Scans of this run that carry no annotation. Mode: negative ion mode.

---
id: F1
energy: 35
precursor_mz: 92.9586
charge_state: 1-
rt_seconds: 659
peaks:
  - [65.0133, 11]
  - [73.0103, 8]
  - [74.9895, 4]
  - [87.9397, 4]
  - [92.9587, 100]

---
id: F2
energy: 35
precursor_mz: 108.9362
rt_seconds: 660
peaks:
  - [50.0024, 4]
  - [58.0286, 9]
  - [64.0181, 3]
  - [65.0133, 4]
  - [67.0289, 100]
  - [68.0129, 10]
  - [82.0286, 21]
  - [98.0090, 3]
  - [108.9362, 16]

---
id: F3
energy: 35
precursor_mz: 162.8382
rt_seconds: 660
peaks:
  - [82.0396, 1]
  - [121.0509, 2]
  - [136.0506, 1]
  - [162.8382, 100]

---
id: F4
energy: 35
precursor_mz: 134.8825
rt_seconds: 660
peaks:
  - [75.0075, 5]
  - [89.0230, 1]
  - [99.9245, 1]
  - [134.8824, 100]

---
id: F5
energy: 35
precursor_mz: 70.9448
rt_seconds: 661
peaks:
  - [63.8919, 9]
  - [66.5238, 8]
  - [70.9449, 100]

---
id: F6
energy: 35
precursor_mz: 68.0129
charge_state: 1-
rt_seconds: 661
peaks:
  - [50.0024, 31]
  - [51.9427, 1]
  - [53.2038, 1]
  - [56.0101, 1]
  - [56.0117, 1]
  - [62.3676, 1]
  - [63.2826, 1]
  - [65.9973, 2]
  - [68.0130, 100]

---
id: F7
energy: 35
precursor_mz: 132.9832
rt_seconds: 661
peaks:
  - [74.9926, 12]
  - [132.9834, 100]

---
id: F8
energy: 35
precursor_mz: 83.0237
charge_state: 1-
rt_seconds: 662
peaks:
  - [72.0238, 1]
  - [76.0449, 1]
  - [83.0238, 100]

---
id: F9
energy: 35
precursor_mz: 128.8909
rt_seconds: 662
peaks:
  - [128.8910, 100]

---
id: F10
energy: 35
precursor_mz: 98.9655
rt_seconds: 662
peaks:
  - [69.9086, 69]
  - [70.0116, 81]
  - [73.0902, 100]

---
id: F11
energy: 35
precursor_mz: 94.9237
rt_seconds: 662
peaks:
  - [76.9688, 100]
  - [94.9238, 5]

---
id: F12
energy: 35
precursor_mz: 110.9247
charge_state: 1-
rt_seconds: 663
peaks:
  - [110.9248, 100]

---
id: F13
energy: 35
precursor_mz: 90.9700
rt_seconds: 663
peaks:
  - [50.0024, 7]
  - [51.9777, 1]
  - [59.9661, 2]
  - [64.0180, 2]
  - [65.0135, 1]
  - [74.9896, 8]
  - [90.9701, 100]

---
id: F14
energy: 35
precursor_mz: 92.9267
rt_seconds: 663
peaks:
  - [52.0544, 2]
  - [56.0324, 2]
  - [65.0133, 8]
  - [65.9973, 9]
  - [73.0103, 4]
  - [76.0072, 3]
  - [76.1071, 3]
  - [92.9268, 100]

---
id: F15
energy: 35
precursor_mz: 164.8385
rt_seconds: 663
peaks:
  - [61.9870, 1]
  - [72.9918, 1]
  - [82.0398, 1]
  - [121.0284, 6]
  - [149.0086, 1]
  - [164.8357, 100]

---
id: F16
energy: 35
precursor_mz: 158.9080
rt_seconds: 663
peaks:
  - [61.9871, 100]
  - [62.9842, 2]
  - [65.0133, 2]
  - [78.9176, 5]
  - [97.0646, 3]
  - [106.0398, 3]
  - [115.0753, 4]
  - [132.0556, 3]
  - [158.9081, 45]

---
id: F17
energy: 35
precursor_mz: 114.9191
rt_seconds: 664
peaks:
  - [59.0126, 1]
  - [71.0126, 22]
  - [71.0490, 3]
  - [73.0395, 2]
  - [74.9924, 1]
  - [93.1264, 1]
  - [114.9192, 100]

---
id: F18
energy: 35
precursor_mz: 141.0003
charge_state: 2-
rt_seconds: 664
peaks:
  - [63.9612, 29]
  - [72.7023, 12]
  - [74.9925, 100]
  - [86.0236, 11]
  - [91.1942, 11]
  - [93.5288, 11]
  - [112.9218, 24]
  - [126.4941, 12]
  - [141.0006, 26]
  - [158.7956, 11]
  - [161.4343, 12]
  - [168.7845, 12]
  - [219.5347, 26]
  - [268.6096, 12]

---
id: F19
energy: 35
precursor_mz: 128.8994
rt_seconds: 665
peaks:
  - [128.8911, 100]

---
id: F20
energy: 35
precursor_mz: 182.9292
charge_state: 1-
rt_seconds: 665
peaks:
  - [61.9871, 100]
  - [182.9293, 48]

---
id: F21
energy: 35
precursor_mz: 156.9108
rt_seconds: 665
peaks:
  - [61.9871, 100]
  - [93.0527, 9]
  - [113.0196, 5]
  - [130.0400, 4]
  - [133.9840, 3]
  - [156.9110, 37]

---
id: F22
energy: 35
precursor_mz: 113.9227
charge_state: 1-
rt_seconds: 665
peaks:
  - [60.9886, 2]
  - [63.9412, 2]
  - [72.0079, 6]
  - [107.9280, 2]
  - [113.9228, 100]

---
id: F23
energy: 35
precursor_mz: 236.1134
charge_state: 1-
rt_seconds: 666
peaks:
  - [72.9919, 60]
  - [73.0283, 7]
  - [75.9550, 3]
  - [88.0756, 35]
  - [91.0392, 4]
  - [124.0062, 4]
  - [132.0656, 4]
  - [146.0002, 4]
  - [147.0290, 13]
  - [174.9183, 4]
  - [177.0912, 4]
  - [192.1142, 4]
  - [218.1036, 6]
  - [236.1143, 100]

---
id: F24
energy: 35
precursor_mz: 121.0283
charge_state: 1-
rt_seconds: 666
peaks:
  - [65.9973, 31]
  - [92.9586, 94]
  - [93.0332, 58]
  - [94.9918, 37]
  - [121.0281, 100]

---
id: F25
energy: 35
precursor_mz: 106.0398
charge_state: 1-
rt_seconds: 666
peaks:
  - [59.9953, 1]
  - [64.0180, 10]
  - [65.0133, 17]
  - [79.0289, 1]
  - [106.0398, 100]

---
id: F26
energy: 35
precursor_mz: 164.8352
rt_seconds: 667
peaks:
  - [61.9870, 1]
  - [72.9918, 1]
  - [75.0075, 1]
  - [82.0398, 1]
  - [121.0283, 5]
  - [149.0086, 2]
  - [164.8356, 100]

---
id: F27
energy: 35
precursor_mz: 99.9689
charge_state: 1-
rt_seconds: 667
peaks:
  - [58.0286, 100]
  - [58.9933, 17]
  - [74.9926, 25]
  - [75.0879, 20]
  - [76.0368, 19]

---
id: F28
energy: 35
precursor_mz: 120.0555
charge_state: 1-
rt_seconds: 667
peaks:
  - [51.9385, 2]
  - [61.9871, 22]
  - [65.0132, 6]
  - [79.0289, 3]
  - [92.9586, 4]
  - [120.0556, 100]

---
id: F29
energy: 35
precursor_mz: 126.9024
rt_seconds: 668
peaks:
  - [126.9025, 100]

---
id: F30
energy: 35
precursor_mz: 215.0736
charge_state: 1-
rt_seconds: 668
peaks:
  - [65.9570, 11]
  - [66.9648, 21]
  - [92.0494, 3]
  - [93.0527, 4]
  - [138.0385, 3]
  - [142.9964, 3]
  - [143.9999, 5]
  - [144.0081, 7]
  - [147.0997, 9]
  - [149.1155, 13]
  - [159.0110, 2]
  - [188.8791, 90]
  - [189.8801, 8]
  - [215.0735, 100]

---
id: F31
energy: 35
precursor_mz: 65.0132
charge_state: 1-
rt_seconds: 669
peaks:
  - [58.9888, 1]
  - [65.0133, 100]

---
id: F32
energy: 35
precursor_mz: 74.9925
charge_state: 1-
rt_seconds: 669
peaks:
  - [74.9926, 100]

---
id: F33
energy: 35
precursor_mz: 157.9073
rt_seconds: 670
peaks:
  - [61.9871, 100]
  - [92.0493, 4]
  - [157.9073, 69]

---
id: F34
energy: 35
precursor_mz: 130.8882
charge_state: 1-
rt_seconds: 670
peaks:
  - [76.9933, 1]
  - [87.0439, 1]
  - [89.0133, 1]
  - [130.8881, 100]

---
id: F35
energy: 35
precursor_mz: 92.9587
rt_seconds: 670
peaks:
  - [58.0737, 4]
  - [65.0133, 12]
  - [65.9973, 6]
  - [73.0103, 9]
  - [84.0049, 4]
  - [92.9587, 100]

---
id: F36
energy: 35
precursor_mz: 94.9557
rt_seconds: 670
peaks:
  - [76.9688, 100]
  - [94.9559, 3]

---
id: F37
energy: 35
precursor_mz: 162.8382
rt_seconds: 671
peaks:
  - [121.0508, 1]
  - [162.8382, 100]

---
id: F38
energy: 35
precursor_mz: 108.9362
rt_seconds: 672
peaks:
  - [50.0025, 5]
  - [58.0287, 6]
  - [64.0180, 3]
  - [65.0132, 3]
  - [67.0289, 100]
  - [68.0129, 11]
  - [70.9956, 2]
  - [79.0289, 5]
  - [81.0446, 2]
  - [82.0286, 21]
  - [108.9363, 17]

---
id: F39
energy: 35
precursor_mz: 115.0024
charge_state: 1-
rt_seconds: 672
peaks:
  - [59.0126, 8]
  - [64.0732, 2]
  - [71.0126, 100]
  - [71.0490, 7]
  - [73.0394, 4]
  - [74.9926, 5]
  - [81.9132, 2]
  - [115.0022, 4]
  - [115.0063, 3]

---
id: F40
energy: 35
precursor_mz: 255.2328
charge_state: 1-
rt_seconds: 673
peaks:
  - [219.8446, 1]
  - [255.2327, 100]

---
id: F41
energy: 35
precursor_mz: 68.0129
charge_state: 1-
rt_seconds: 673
peaks:
  - [50.0024, 30]
  - [59.0198, 1]
  - [59.0497, 1]
  - [62.5063, 1]
  - [64.0869, 1]
  - [65.9974, 3]
  - [68.0130, 100]

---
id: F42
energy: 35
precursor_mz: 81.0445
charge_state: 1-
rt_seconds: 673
peaks:
  - [64.0181, 7]
  - [65.0133, 21]
  - [81.0446, 100]

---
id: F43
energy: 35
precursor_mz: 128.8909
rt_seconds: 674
peaks:
  - [85.0283, 9]
  - [128.8911, 100]

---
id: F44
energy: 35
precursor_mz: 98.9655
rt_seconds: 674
peaks:
  - [54.8091, 88]
  - [62.0648, 88]
  - [64.9952, 87]
  - [74.6444, 92]
  - [90.6512, 100]

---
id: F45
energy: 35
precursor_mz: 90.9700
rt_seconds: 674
peaks:
  - [50.0024, 5]
  - [52.0299, 1]
  - [59.9661, 1]
  - [74.9896, 8]
  - [86.9359, 1]
  - [90.9701, 100]

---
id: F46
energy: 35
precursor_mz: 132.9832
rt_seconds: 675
peaks:
  - [65.0133, 1]
  - [74.9925, 9]
  - [91.0289, 1]
  - [92.0325, 1]
  - [93.0001, 2]
  - [106.0398, 1]
  - [132.9832, 100]

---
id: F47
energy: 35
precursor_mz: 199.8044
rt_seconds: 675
peaks:
  - [162.8382, 100]
  - [164.8352, 93]
  - [199.8044, 99]

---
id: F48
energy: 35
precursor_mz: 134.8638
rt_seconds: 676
peaks:
  - [74.9926, 1]
  - [76.9900, 1]
  - [99.9246, 1]
  - [132.9833, 1]
  - [134.8642, 100]

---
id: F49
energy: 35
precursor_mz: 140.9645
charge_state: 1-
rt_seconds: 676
peaks:
  - [63.9612, 7]
  - [74.9925, 100]

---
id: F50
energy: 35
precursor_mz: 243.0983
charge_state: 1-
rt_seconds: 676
peaks:
  - [73.0283, 9]
  - [81.0445, 17]
  - [107.0602, 3]
  - [109.0759, 7]
  - [122.0599, 6]
  - [131.0606, 3]
  - [149.0710, 100]
  - [153.0659, 4]
  - [166.0738, 6]
  - [167.0817, 10]
  - [193.0608, 3]
  - [207.9481, 6]
  - [225.0874, 3]
  - [243.0983, 23]

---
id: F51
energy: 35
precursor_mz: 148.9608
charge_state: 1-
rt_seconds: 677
peaks:
  - [74.9925, 61]
  - [75.9933, 2]
  - [90.9322, 1]
  - [90.9700, 2]
  - [148.9609, 100]

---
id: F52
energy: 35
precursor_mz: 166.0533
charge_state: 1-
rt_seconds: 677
peaks:
  - [79.9561, 48]
  - [80.9640, 6]
  - [90.0085, 2]
  - [92.9586, 2]
  - [94.9796, 1]
  - [122.0317, 2]
  - [124.0508, 2]
  - [154.9678, 4]
  - [166.0535, 100]

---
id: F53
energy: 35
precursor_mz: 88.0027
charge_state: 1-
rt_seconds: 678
peaks:
  - [50.0389, 15]
  - [55.9530, 16]
  - [88.0027, 100]

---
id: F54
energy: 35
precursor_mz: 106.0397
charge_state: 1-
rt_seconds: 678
peaks:
  - [59.9953, 2]
  - [64.0181, 11]
  - [65.0133, 15]
  - [76.9813, 1]
  - [101.1410, 1]
  - [103.9189, 1]
  - [106.0399, 100]

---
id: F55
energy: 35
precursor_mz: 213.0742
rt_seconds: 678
peaks:
  - [63.9612, 10]
  - [64.9690, 21]
  - [92.0493, 3]
  - [93.0527, 3]
  - [136.0428, 3]
  - [137.0464, 2]
  - [141.0006, 3]
  - [142.0042, 5]
  - [147.0999, 7]
  - [148.1123, 2]
  - [149.1155, 12]
  - [156.0116, 2]
  - [157.0153, 2]
  - [213.0780, 100]

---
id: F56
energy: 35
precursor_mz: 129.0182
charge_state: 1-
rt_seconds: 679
peaks:
  - [64.0242, 4]
  - [68.9827, 4]
  - [79.9560, 6]
  - [85.0282, 100]
  - [85.0646, 5]
  - [99.0949, 4]
  - [127.1239, 5]
  - [129.0181, 11]

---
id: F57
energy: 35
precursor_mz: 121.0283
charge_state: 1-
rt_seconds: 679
peaks:
  - [52.0129, 8]
  - [65.0134, 10]
  - [65.9973, 17]
  - [92.9587, 14]
  - [93.0334, 37]
  - [94.0292, 11]
  - [94.0400, 9]
  - [121.0283, 100]

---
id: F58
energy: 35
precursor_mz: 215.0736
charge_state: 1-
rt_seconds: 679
peaks:
  - [65.9570, 10]
  - [66.9649, 23]
  - [92.0494, 3]
  - [93.0527, 4]
  - [132.9834, 3]
  - [138.0385, 3]
  - [142.9964, 3]
  - [143.9998, 6]
  - [144.0081, 5]
  - [147.1000, 8]
  - [148.9610, 7]
  - [149.1156, 12]
  - [159.0108, 2]
  - [215.0737, 100]

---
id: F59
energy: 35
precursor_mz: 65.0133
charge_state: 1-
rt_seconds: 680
peaks:
  - [64.0055, 2]
  - [64.9691, 2]
  - [64.9885, 1]
  - [65.0133, 100]

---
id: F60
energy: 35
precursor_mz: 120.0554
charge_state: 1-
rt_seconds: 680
peaks:
  - [61.9872, 15]
  - [65.0133, 3]
  - [65.8932, 2]
  - [65.9972, 2]
  - [120.0556, 100]

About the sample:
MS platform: Q Exactive
Study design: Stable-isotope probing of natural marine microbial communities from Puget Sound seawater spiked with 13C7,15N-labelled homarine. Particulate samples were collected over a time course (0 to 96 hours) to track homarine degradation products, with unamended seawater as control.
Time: 0 hours
Setting: Puget Sound seawater, 8 m depth, summer
Material: marine particulate matter on filter
Latitude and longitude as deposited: 48.15 N, 123.01 W
Dose: 90 nM
Treatment: 13C7,15N-labelled homarine
Method: HILIC negative mode DDA
Project: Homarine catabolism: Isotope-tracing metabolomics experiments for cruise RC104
